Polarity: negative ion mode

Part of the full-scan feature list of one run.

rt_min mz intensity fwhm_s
5.99 496.097 4.6e1 5
5.99 969.227 4.4e1 6
5.99 1094.378 4.1e1 4
5.99 481.114 4.0e1 6
5.99 449.059 3.7e1 5
5.99 1017.156 3.7e1 5
5.99 444.099 3.4e1 7
5.99 152.894 3.3e1 7
5.99 1044.107 2.8e1 5
5.99 874.269 2.7e1 4
5.99 538.026 2.5e1 3
5.99 523.016 2.4e1 7
5.99 1013.118 2.1e1 6
5.99 1500.261 2.0e1 5
5.99 1454.286 1.7e1 3
5.99 610.985 1.6e1 4
5.99 298.083 1.6e1 6
5.99 234.093 1.3e1 4
5.99 1026.164 1.0e1 3
6.00 1022.136 6.0e1 5
6.00 428.104 5.8e1 6
6.00 557.063 4.3e1 5
6.00 999.284 3.4e1 6
6.00 1314.448 3.3e1 6
6.00 626.987 3.3e1 6
6.00 170.834 3.3e1 9
6.00 600.977 2.6e1 5
6.00 549.031 2.2e1 9
6.00 1122.375 2.1e1 4
6.00 984.265 1.8e1 5
6.00 381.552 1.4e1 3
6.00 1096.365 1.4e1 4
6.00 571.033 4.8e1 7
6.00 495.110 4.7e1 9
6.00 586.034 2.9e1 3
6.00 821.322 2.4e1 5
6.00 1018.137 2.3e1 4
6.00 584.035 2.3e1 4
6.00 531.019 2.2e1 7
6.00 702.959 2.0e1 2
6.01 691.954 3.7e1 5
6.01 534.027 3.3e1 7
6.01 591.014 3.1e1 5
6.01 172.832 2.8e1 4
6.01 1048.118 2.2e1 3
6.01 1028.119 1.3e1 6
6.01 527.018 1.0e1 4
6.01 1046.132 7.8e0 4
6.02 574.016 4.9e1 2
6.02 521.338 2.5e1 5
6.02 477.476 2.0e1 6
6.02 117.927 1.9e1 6
6.02 476.318 1.0e1 3
6.02 646.969 9.9e0 4
6.02 597.995 8.1e0 5
6.02 223.060 6.1e0 5
6.03 565.005 3.9e1 6
6.03 168.837 2.6e1 9
6.03 174.830 1.2e1 3
6.04 353.102 5.8e1 4
6.04 371.112 2.3e1 4
6.05 587.023 1.2e1 5
6.05 568.008 9.6e0 4
6.06 102.951 2.2e1 4
6.07 592.175 4.8e1 4
6.08 103.919 1.2e1 7
6.11 102.947 2.3e1 11
6.11 183.011 1.2e1 5
6.11 134.887 6.9e0 3
6.12 592.165 3.7e1 4
6.12 115.922 1.7e1 4
6.12 619.318 1.6e1 7
6.12 134.986 9.1e0 4
6.14 117.930 1.4e1 12
6.15 136.866 7.3e0 7
6.16 103.923 1.5e1 14
6.16 663.263 1.1e1 7
6.17 137.010 3.7e1 9
6.17 790.260 3.1e1 3
6.17 174.828 1.2e1 6
6.17 174.877 8.1e0 6
6.17 522.332 7.1e0 5
6.18 640.091 1.5e1 4
6.18 835.351 9.1e0 3
6.19 125.874 1.7e1 9
6.20 491.155 2.5e1 5
6.20 168.840 1.4e1 4
6.20 838.365 1.0e1 4
6.21 790.271 2.8e1 4
6.21 826.224 7.8e0 6
6.21 229.024 6.1e0 4
6.22 552.172 3.1e1 8
6.22 593.177 2.0e1 9
6.22 661.237 8.1e0 4
6.23 690.094 1.9e1 8
6.23 838.317 8.1e0 5
6.23 533.285 7.3e0 6
6.23 207.836 6.1e0 4
6.25 102.951 2.6e1 5
6.25 170.837 2.0e1 3
